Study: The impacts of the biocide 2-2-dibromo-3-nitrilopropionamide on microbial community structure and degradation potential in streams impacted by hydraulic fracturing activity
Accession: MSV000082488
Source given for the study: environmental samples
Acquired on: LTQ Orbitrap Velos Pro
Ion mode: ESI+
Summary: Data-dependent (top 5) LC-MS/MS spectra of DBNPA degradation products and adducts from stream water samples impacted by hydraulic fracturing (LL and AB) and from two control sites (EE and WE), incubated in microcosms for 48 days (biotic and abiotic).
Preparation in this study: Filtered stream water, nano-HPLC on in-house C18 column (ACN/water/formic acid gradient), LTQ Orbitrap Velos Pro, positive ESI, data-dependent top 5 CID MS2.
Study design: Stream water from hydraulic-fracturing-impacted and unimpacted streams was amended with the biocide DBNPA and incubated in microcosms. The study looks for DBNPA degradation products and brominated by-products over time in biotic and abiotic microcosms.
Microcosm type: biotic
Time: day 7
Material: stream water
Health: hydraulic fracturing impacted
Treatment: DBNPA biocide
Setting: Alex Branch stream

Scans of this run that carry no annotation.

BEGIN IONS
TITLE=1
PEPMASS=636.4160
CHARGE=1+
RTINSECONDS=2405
265.1663 34
309.1928 51
353.2192 52
397.2458 44
503.3096 60
547.3359 80
591.3621 999
592.3660 295
END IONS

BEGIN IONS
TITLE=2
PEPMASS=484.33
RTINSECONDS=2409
209.1650 367
210.1489 364
227.1754 135
259.2017 399
337.2121 462
343.3068 244
369.2383 228
435.3331 357
453.3438 972
467.3592 999
END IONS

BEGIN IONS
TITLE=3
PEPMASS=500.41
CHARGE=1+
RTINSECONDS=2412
338.2144 105
355.2423 148
383.2374 206
444.2906 81
456.3243 195
464.2935 86
482.1070 160
482.3059 999
482.3407 278
483.3515 66
END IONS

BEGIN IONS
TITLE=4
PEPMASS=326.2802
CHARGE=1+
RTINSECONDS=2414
100.1121 39
182.1539 48
199.2169 45
209.1650 584
210.1490 465
227.1755 242
308.2697 649
309.2172 27
309.2535 30
326.2802 999
END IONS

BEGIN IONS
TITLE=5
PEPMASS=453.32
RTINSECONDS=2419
209.1662 134
210.1501 45
226.1927 77
336.2301 157
417.3252 38
435.3356 999
436.3393 85
END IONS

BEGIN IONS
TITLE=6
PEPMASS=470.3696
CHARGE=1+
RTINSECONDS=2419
209.1649 72
226.1438 102
243.1704 94
353.2070 102
354.2105 100
355.2420 130
434.3213 82
451.3279 153
452.3316 999
453.3425 138
END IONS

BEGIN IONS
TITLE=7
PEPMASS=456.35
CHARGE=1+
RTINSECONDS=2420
209.1650 162
210.1682 199
211.1716 84
226.1914 53
227.1949 64
337.2317 107
338.2343 174
419.3289 72
437.3391 999
456.3520 990
END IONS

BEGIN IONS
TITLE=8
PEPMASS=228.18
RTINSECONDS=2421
110.0604 39
117.1384 37
120.0235 106
140.0899 43
164.1456 813
210.1492 125
210.1683 999
211.1719 84
213.1783 53
219.9348 32
END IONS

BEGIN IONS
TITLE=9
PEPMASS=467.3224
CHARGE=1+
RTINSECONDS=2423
336.2284 110
337.2125 237
337.2301 146
338.2156 372
354.2390 178
355.2422 286
449.3123 287
450.3158 999
451.2997 187
467.3227 134
END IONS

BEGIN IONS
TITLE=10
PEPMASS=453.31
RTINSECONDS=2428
209.1652 119
210.1491 34
226.1917 58
336.2285 132
417.3232 32
435.3335 999
END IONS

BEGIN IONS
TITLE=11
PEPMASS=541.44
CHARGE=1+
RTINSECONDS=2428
201.1023 999
337.2123 57
453.3438 207
455.3185 74
485.3297 73
486.3361 135
523.1128 560
523.3320 231
524.1187 51
524.3444 283
END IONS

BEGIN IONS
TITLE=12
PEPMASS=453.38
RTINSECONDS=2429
209.1651 115
210.1490 32
226.1915 56
336.2284 116
417.3229 31
435.3333 999
END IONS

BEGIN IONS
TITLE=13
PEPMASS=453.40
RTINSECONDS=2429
209.1651 101
226.1915 46
336.2283 99
435.3332 999
END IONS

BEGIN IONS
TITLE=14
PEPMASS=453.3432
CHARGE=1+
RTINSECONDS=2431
209.1665 171
210.1505 53
226.1931 85
336.2307 160
417.3259 36
435.3364 999
436.3397 260
453.3467 743
END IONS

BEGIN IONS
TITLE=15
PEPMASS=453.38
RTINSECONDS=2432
209.1653 110
210.1493 30
226.1918 55
336.2287 119
435.3337 999
END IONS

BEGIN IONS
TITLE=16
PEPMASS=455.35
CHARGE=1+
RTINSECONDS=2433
209.1650 198
210.1489 50
210.1682 184
226.1915 64
227.1949 60
336.2283 73
337.2317 202
418.3260 67
436.3364 770
455.3495 999
END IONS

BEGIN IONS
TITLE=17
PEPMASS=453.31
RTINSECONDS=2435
209.1653 123
210.1493 35
226.1918 62
336.2289 132
417.3236 33
435.3339 999
END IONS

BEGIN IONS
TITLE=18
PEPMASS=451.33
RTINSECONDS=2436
205.1336 76
206.1369 71
207.1493 102
209.1649 87
324.2645 129
336.2280 78
354.2388 66
432.3051 216
433.3176 690
451.3283 999
END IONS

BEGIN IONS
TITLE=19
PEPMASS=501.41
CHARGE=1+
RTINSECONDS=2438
210.1489 109
272.1969 195
337.2121 228
354.2387 130
382.2335 250
447.2961 115
457.3387 214
465.3075 195
483.3178 999
484.2489 115
END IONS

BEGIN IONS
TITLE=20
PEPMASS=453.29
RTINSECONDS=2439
209.1653 114
210.1493 32
226.1918 51
336.2287 119
435.3337 999
END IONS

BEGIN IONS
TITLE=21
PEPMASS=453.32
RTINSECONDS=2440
209.1663 129
210.1503 42
226.1929 69
336.2303 146
417.3255 35
435.3358 999
436.3396 40
END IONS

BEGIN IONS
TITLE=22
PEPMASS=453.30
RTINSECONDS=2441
209.1661 126
210.1501 40
226.1927 69
336.2301 147
417.3251 38
435.3356 999
436.3394 37
END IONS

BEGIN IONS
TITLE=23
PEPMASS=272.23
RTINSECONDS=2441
120.0235 64
128.1437 83
209.1649 48
226.0643 46
227.1757 105
243.1823 55
244.1864 140
244.2020 110
254.1858 87
255.1704 999
END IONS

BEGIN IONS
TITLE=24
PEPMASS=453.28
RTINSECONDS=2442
209.1655 125
210.1495 40
226.1920 67
336.2291 145
417.3238 35
435.3342 999
436.3379 36
END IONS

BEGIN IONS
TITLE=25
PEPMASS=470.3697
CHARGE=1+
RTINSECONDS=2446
209.1649 167
210.1489 116
227.1756 70
245.1859 110
336.2279 126
337.2121 291
343.3068 208
355.2241 74
435.3334 358
453.3445 999
END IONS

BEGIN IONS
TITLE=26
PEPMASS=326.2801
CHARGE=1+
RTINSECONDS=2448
100.1121 36
182.1539 39
182.1903 21
199.2169 38
209.1650 539
210.1490 409
227.1755 221
308.2697 587
309.2538 25
326.2802 999
END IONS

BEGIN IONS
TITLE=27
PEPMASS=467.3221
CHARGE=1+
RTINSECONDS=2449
210.1489 47
336.2283 66
337.2121 184
354.2388 198
431.3017 47
449.3120 999
450.2961 35
467.3228 237
END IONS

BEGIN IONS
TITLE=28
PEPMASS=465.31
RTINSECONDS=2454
336.2282 81
337.2121 118
352.2233 63
354.2388 128
368.2181 154
382.2338 999
447.2966 908
447.3329 452
448.2807 130
465.3073 135
END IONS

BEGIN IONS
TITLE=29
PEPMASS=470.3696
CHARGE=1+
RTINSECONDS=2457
209.1647 85
226.1439 69
243.1704 68
343.3068 80
354.2104 93
354.2383 54
434.3209 100
435.3336 93
452.3317 999
453.3433 257
END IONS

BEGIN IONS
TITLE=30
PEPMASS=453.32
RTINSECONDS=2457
209.1651 124
210.1491 35
226.1917 65
336.2285 132
417.3232 32
435.3335 999
END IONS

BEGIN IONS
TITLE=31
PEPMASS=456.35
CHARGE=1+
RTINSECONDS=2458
209.1649 131
210.1682 180
211.1716 72
227.1948 54
337.2318 91
338.2343 153
419.3290 65
435.3334 46
437.3391 999
456.3520 693
END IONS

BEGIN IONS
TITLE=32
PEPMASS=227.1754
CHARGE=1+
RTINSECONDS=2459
100.1123 70
101.1155 50
120.0237 56
124.1129 31
136.0055 46
164.1457 191
210.1683 999
211.1535 34
211.1718 63
END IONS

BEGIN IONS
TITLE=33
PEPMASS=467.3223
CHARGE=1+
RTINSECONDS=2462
210.1489 71
336.2283 62
337.2125 190
337.2307 165
338.2157 427
354.2388 106
355.2422 281
432.3050 62
450.3156 999
451.2996 191
END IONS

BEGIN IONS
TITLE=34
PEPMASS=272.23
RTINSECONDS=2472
120.0235 128
128.1435 109
145.1341 43
201.9728 39
227.1763 42
240.1225 39
243.1830 49
244.1853 92
244.2017 73
255.1704 999
END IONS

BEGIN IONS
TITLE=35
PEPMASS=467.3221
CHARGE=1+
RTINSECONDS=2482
336.2282 61
337.2121 167
354.2389 183
431.3016 40
449.3121 999
450.2966 38
END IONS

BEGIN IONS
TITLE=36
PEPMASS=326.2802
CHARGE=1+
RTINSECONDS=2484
100.1121 35
182.1539 47
182.1903 26
199.2170 51
209.1650 626
210.1490 501
227.1755 264
308.2697 659
309.2536 24
326.2802 999
END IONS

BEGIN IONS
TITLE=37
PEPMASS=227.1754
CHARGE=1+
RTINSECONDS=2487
120.0234 37
164.1456 107
210.1682 999
END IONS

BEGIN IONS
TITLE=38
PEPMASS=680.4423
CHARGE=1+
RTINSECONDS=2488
265.1651 31
309.1913 49
353.2175 51
397.2440 39
441.2700 32
547.3333 55
591.3596 74
635.3859 999
636.3896 299
662.5054 37
END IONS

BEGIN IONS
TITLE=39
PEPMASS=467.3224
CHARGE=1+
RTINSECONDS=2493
210.1490 51
336.2288 44
337.2127 129
337.2307 112
338.2156 296
354.2390 110
355.2422 259
432.3048 45
450.3157 999
451.2999 111
END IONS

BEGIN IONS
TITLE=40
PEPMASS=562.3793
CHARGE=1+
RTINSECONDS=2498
265.1645 37
309.1906 48
353.2167 30
429.2692 52
473.2954 66
517.3212 999
518.3248 119
END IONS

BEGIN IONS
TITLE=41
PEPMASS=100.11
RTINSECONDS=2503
55.5641 51
56.2943 52
57.7700 49
59.5829 51
64.5677 54
67.5551 51
72.0682 999
77.7248 53
87.5660 59
91.1283 66
END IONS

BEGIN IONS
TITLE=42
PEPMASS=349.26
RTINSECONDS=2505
210.1489 39
227.1755 42
276.7278 262
277.2296 52
303.0402 36
321.0506 160
331.2542 31
340.2593 999
340.7610 377
343.3066 46
END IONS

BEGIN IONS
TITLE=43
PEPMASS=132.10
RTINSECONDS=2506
54.0487 53
75.0364 53
78.0931 63
81.9081 55
88.0757 999
108.0686 54
113.8956 56
114.0914 144
114.8934 50
120.0236 179
END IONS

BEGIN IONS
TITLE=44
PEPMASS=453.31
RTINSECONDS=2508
209.1653 121
210.1492 38
226.1918 63
336.2287 137
417.3235 35
435.3337 999
END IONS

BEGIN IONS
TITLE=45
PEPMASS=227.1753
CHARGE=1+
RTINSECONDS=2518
100.1120 37
101.1156 45
120.0235 33
164.1455 90
210.1683 999
END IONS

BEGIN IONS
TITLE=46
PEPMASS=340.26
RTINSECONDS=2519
210.1489 375
211.1522 31
227.1755 279
228.1594 59
267.7225 50
276.7278 999
277.2295 232
322.0345 33
331.2541 300
331.7557 97
END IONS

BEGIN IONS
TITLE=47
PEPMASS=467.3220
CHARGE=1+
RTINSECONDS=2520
210.1489 30
336.2282 54
337.2122 150
354.2389 175
431.3015 37
449.3121 999
450.2965 33
END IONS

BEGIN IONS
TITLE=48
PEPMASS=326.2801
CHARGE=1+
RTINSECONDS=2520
100.1120 40
182.1540 50
182.1904 21
199.2170 48
209.1650 684
210.1490 565
227.1755 297
308.2697 668
309.2538 28
326.2803 999
END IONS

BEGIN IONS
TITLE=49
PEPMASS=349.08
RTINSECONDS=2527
276.7278 185
321.0505 106
340.2592 999
349.0816 63
END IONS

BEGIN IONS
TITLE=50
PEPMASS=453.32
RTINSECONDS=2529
209.1654 120
210.1494 36
226.1920 61
336.2289 134
417.3237 34
435.3340 999
END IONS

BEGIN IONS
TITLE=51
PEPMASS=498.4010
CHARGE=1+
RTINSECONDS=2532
337.2139 96
354.2407 52
368.2199 43
382.2348 109
445.2831 104
454.3488 75
455.3238 66
463.2936 236
481.3039 999
482.2873 43
END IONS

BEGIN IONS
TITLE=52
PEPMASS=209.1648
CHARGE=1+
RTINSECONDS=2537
82.0651 26
83.0855 41
96.0808 43
100.1121 669
110.0601 86
127.0867 442
139.0867 712
192.1383 34
209.1650 999
END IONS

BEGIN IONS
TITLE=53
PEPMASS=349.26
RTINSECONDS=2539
276.7278 170
303.0401 64
321.0506 249
331.0714 50
340.2592 999
340.7610 34
343.3067 33
END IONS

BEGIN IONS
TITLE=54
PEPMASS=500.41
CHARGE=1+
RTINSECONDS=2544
337.2102 106
338.2147 149
369.2375 375
450.2946 127
455.3512 104
470.3692 161
482.1036 145
482.3234 999
482.3676 120
483.3398 93
END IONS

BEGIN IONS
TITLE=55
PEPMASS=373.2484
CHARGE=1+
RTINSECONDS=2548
172.1120 35
228.1747 118
245.2013 172
337.2122 122
355.2245 379
373.2485 999
END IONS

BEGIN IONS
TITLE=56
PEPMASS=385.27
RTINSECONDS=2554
209.1642 41
234.1776 40
334.7279 60
335.2299 39
350.0645 50
353.2068 139
362.7381 525
367.0926 155
367.2015 80
368.0765 999
END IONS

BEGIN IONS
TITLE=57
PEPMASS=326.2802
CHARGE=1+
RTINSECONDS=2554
100.1120 34
182.1540 53
182.1905 27
199.2171 53
209.1650 661
210.1490 561
227.1755 266
308.2697 713
309.2538 29
326.2803 999
END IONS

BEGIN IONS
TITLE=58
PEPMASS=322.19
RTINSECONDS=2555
303.0402 33
304.0240 999
END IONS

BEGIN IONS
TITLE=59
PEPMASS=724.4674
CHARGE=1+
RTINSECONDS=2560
309.1915 43
353.2177 47
397.2442 43
441.2705 37
485.2967 31
591.3598 49
635.3864 76
679.4125 999
680.4162 349
END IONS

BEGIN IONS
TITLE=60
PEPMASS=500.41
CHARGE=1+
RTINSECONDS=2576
337.2119 95
369.2373 407
383.2345 72
450.2961 71
468.3069 77
470.3689 67
482.1066 96
482.2931 134
482.3228 999
482.3701 116
END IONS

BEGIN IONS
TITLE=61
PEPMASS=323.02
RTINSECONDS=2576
251.0339 35
295.0237 41
304.0240 999
305.0275 156
323.0187 597
END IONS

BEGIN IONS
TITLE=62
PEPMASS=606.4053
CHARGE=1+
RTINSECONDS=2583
265.1660 42
309.1924 54
353.2187 43
473.2982 51
517.3243 68
561.3508 999
562.3546 284
END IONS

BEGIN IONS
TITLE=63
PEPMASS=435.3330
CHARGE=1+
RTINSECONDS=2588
209.1663 324
210.1503 216
226.1929 482
228.1608 61
335.2467 78
336.2303 999
337.2337 188
417.3254 326
418.3463 134
435.3359 636
END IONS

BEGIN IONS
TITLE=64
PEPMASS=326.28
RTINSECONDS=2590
100.1120 33
182.1540 52
182.1903 29
199.2170 56
209.1650 647
210.1490 564
227.1755 293
308.2697 744
309.1812 59
326.2803 999
END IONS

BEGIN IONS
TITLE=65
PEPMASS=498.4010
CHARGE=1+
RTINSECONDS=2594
245.1869 33
255.1713 90
337.2134 111
355.2243 117
454.3488 32
471.3558 83
481.3406 999
END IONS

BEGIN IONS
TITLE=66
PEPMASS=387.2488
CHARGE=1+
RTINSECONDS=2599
337.2122 312
355.2229 306
369.2382 999
END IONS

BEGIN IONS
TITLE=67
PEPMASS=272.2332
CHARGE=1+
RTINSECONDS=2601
120.0234 80
128.1434 108
199.2171 43
227.1761 39
240.1228 48
244.2021 35
254.1757 133
255.1704 999
END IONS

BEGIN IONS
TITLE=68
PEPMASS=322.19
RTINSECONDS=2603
304.0239 999
END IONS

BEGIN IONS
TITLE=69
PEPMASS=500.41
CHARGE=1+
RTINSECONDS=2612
338.2153 147
355.2381 64
356.2260 95
437.2382 96
455.2510 77
464.2937 96
472.3567 76
482.3016 308
482.3419 999
483.3249 75
END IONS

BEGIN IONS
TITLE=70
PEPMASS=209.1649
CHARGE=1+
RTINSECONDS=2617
82.0651 39
83.0855 67
96.0808 57
100.1121 919
110.0601 113
127.0866 651
139.0867 999
192.1383 46
209.1650 836
END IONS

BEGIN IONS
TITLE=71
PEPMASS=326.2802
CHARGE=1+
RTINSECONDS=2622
100.1121 43
182.1540 53
199.2169 55
209.1650 785
210.1490 666
227.1756 335
308.2697 851
309.2540 35
326.2803 999
END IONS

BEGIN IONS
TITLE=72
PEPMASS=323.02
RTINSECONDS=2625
304.0240 999
305.0275 270
323.0187 299
END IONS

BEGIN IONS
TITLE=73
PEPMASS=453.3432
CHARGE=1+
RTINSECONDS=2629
209.1664 178
210.1503 50
226.1930 101
336.2306 182
417.3257 41
435.3362 972
436.3395 288
453.3465 999
END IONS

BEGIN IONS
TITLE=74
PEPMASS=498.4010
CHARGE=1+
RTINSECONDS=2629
337.2142 261
354.2420 95
355.2248 179
382.2358 156
454.3502 320
463.2951 95
481.1020 112
481.3041 527
481.3412 999
482.3469 110
END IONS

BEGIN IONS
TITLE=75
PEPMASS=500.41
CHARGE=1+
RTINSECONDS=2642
338.2146 111
369.2309 102
383.2365 157
446.2823 111
455.2469 116
456.3239 116
464.2946 329
470.3675 97
482.3033 999
482.3463 322
END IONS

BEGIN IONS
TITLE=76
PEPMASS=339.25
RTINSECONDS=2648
210.1489 35
267.2068 65
275.7200 45
282.1938 179
290.7070 530
307.2015 718
321.2173 39
330.2465 95
330.7382 999
331.2395 44
END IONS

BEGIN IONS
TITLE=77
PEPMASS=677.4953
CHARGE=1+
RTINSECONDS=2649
337.2148 33
453.3471 50
562.4010 56
563.3834 56
580.4111 999
581.4144 419
582.4167 36
677.5009 115
END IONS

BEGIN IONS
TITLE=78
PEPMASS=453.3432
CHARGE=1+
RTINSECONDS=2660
209.1663 177
210.1503 51
226.1929 88
336.2305 166
417.3257 37
435.3361 999
436.3395 265
453.3465 758
END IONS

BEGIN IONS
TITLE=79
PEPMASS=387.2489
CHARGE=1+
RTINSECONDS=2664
227.1755 40
228.1594 37
242.1752 34
337.2121 426
355.2229 330
369.2381 999
387.2489 59
END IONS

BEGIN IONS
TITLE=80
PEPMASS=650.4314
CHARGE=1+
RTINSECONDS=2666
265.1652 39
309.1914 56
353.2177 49
397.2441 35
517.3229 46
561.3491 67
605.3755 999
606.3790 338
END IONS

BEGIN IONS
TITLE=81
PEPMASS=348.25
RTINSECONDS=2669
303.0401 279
321.0505 999
331.0712 220
340.2594 36
END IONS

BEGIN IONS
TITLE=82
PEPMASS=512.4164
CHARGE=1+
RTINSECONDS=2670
354.2387 66
415.2173 64
467.0522 72
467.3232 93
467.3579 72
495.0820 999
495.3516 79
502.7744 597
503.2760 421
503.7766 81
END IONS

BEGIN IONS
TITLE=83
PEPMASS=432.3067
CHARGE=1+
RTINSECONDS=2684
208.9535 108
210.9501 115
320.9192 511
322.9160 428
332.1974 92
333.2010 117
387.0907 999
414.0621 657
414.1442 124
423.3326 117
END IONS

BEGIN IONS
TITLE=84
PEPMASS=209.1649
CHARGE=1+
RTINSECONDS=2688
82.0651 35
83.0855 41
96.0808 44
100.1121 854
110.0601 115
127.0867 646
139.0867 999
192.1384 54
209.1650 776
END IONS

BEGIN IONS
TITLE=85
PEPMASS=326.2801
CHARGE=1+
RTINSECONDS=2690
100.1122 35
182.1541 50
182.1906 36
199.2171 43
209.1650 729
210.1490 654
227.1755 324
308.2697 844
309.2536 53
326.2803 999
END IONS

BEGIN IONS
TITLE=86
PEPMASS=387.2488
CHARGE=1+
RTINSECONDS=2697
227.1754 33
337.2121 360
355.2229 307
369.2383 999
END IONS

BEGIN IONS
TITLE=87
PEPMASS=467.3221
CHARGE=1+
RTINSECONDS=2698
209.1649 50
210.1489 34
223.1805 34
336.2281 110
337.2121 170
354.2388 195
431.3017 33
449.3123 999
449.3484 770
450.2962 36
END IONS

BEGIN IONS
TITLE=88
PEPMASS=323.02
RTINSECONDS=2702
304.0240 999
305.0275 140
323.0187 424
END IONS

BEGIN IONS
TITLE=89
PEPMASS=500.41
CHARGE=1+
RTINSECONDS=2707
338.2162 285
355.2373 279
369.2367 314
370.2413 534
377.1134 644
455.2490 238
468.3265 622
482.1092 241
482.3221 999
482.3457 520
END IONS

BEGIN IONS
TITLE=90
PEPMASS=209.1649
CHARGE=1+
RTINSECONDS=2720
82.0651 25
83.0855 41
96.0808 41
100.1121 671
110.0601 83
122.0601 21
127.0866 442
139.0867 673
192.1384 47
209.1649 999
END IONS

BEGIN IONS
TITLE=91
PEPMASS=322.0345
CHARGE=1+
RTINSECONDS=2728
303.0403 154
304.0240 999
322.0347 272
END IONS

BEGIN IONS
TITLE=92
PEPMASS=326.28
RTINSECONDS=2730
100.1121 55
182.1540 59
199.2171 57
209.1650 754
210.1490 646
227.1756 328
261.2068 172
308.2697 804
309.1809 39
326.2803 999
END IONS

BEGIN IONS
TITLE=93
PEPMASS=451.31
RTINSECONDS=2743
207.1492 41
209.1648 32
324.2645 62
336.2282 49
337.2122 91
354.2388 999
428.7775 641
429.2791 190
432.3050 35
433.3175 571
END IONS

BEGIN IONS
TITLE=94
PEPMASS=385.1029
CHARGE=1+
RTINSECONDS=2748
226.1437 75
240.1593 72
334.7277 50
350.0656 30
353.2071 999
356.0557 81
357.0590 32
367.0923 71
367.2224 115
368.0766 626
END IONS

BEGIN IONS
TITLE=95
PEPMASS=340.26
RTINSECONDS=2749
210.1490 260
227.1754 158
228.1594 55
276.7278 999
277.2297 82
322.0346 97
330.2465 135
330.7482 107
331.2541 644
331.7554 45
END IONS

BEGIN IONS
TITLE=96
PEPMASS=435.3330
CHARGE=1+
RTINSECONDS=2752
209.1655 317
210.1494 206
226.1920 492
228.1599 60
335.2453 78
336.2289 999
337.2324 137
417.3237 374
418.3264 64
435.3342 387
END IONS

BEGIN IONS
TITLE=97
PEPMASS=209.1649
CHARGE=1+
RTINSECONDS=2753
82.0651 30
83.0855 38
96.0808 50
100.1121 852
110.0601 111
127.0867 603
139.0867 999
192.1383 61
209.1650 775
END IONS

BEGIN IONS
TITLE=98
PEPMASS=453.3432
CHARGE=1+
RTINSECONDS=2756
209.1664 181
210.1504 52
226.1930 109
336.2307 183
337.2341 32
343.3093 22
417.3259 39
435.3364 705
436.3397 213
453.3466 999
END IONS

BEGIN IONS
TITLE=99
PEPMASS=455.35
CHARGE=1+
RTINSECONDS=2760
209.1649 234
210.1682 224
226.1914 77
227.1950 69
336.2283 78
337.2316 224
418.3258 78
436.3363 926
437.3392 97
455.3493 999
END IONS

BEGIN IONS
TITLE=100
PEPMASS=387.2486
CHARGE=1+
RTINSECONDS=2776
227.1755 34
228.1594 31
337.2121 398
355.2229 318
369.2382 999
END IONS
